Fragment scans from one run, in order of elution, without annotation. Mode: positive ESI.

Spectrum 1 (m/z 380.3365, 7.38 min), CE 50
Mass;int
235.2087;99
220.0582;93
161.7207;95
57.6451;90
53.3373;100
52.5582;89

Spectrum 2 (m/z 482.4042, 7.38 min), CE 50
Mass;int
229.7990;86
144.3834;79
96.5303;94
96.5090;77
81.3356;79
79.6225;83
68.5212;84
57.5563;100

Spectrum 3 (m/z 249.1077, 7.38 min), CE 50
Mass;int
126.5997;90
120.8940;85
112.2581;97
95.2938;100
70.9582;85

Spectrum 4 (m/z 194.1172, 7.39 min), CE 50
Mass;int
194.1170;59
135.0440;100
107.0493;24
58.0652;31
56.0287;7

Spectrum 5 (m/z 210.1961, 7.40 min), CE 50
Mass;int
154.3942;98
140.2869;100
111.7528;98

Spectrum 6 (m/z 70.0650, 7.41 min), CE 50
Mass;int
70.0651;100

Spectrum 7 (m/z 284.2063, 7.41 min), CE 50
Mass;int
269.1054;100
139.2795;85
95.8838;81
86.5117;92
85.9554;88
52.3458;86

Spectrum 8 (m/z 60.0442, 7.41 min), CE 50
Mass;int
60.0443;100
43.0178;35
42.0338;2

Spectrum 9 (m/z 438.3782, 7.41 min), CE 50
Mass;int
434.3309;98
224.8325;84
105.8648;82
89.0595;100

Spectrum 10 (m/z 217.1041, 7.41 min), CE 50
Mass;int
217.1059;100
203.1695;87
202.0041;78
185.1112;80
173.7924;80
161.0460;92
157.0917;80
157.0758;97
126.1569;84
80.9482;86
78.0980;83
78.0923;77
73.0296;86
67.9297;77
56.9895;76
52.0641;75
51.0814;76
49.0728;80

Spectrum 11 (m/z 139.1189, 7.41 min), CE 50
Mass;int
121.0395;46
111.0917;83
98.0964;55
92.1102;100
70.0653;39
42.0338;28

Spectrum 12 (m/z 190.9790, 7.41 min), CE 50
Mass;int
188.1868;93
165.5161;100
114.6574;91
57.0100;77

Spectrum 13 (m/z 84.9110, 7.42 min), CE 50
Mass;int
84.9111;100

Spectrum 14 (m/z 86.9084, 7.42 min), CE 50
Mass;int
86.9085;100
45.9243;2
42.6387;1
41.4606;2
41.1522;2

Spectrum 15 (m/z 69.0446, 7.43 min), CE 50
Mass;int
69.0446;100
58.7151;13
51.7351;14

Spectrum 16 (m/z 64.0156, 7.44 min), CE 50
Mass;int
52.5551;94
51.9205;82
48.9545;87
46.2694;87
43.2456;100

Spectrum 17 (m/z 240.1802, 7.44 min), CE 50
Mass;int
122.2793;84
71.8885;87
63.2099;82
58.0651;100

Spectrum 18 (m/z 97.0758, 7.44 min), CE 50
Mass;int
97.0760;100
80.3892;9

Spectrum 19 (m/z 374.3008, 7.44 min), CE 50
Mass;int
228.4112;92
163.1309;100
110.6116;89
102.7369;91
101.9017;88
95.0666;95
52.4435;90
51.2059;77

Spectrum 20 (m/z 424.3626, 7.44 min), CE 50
Mass;int
403.6352;86
261.7088;79
222.1161;97
165.1954;82
150.6081;77
94.6734;100

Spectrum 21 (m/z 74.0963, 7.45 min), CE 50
Mass;int
74.0964;100
46.0650;11

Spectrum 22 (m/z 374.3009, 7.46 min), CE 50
Mass;int
353.9804;95
123.7501;88
118.6956;100
95.9055;85
94.3564;85
85.3552;93
84.5489;84

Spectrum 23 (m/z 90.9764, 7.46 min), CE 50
Mass;int
86.0654;100
83.0715;88
79.2060;87
74.4373;98
63.0264;80
55.8799;84
51.4102;94

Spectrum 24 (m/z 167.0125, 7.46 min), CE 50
Mass;int
139.7282;64
137.3866;82
136.6697;80
96.4340;64
84.9595;100
61.1557;65
42.5084;80

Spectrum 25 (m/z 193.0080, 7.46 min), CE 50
Mass;int
90.1998;85
50.3397;81
49.9811;100

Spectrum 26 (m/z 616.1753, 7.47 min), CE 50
Mass;int
616.1752;100
557.1631;62
498.1493;65
498.0585;4
497.1418;37
483.1251;9
482.1171;7
158.9317;3

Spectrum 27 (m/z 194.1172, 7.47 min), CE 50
Mass;int
194.1172;61
135.0440;100
107.0490;31
74.0062;8
58.0651;31

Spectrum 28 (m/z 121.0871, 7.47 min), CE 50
Mass;int
121.0874;35
109.2489;10
101.6648;12
86.0302;9
74.0784;100

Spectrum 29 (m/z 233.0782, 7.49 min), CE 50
Mass;int
192.9539;89
176.3462;100
132.4300;80
68.8581;88

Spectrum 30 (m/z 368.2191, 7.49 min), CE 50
Mass;int
150.0352;89
137.1786;100
104.9635;85
66.0156;80

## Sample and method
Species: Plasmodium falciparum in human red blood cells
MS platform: Thermo Orbitrap Exploris 240
Material: red blood cells
Time: 12 h
Strain: PfD7-GFP
Treatment: vehicle (DMSO)
Health: infected
Sample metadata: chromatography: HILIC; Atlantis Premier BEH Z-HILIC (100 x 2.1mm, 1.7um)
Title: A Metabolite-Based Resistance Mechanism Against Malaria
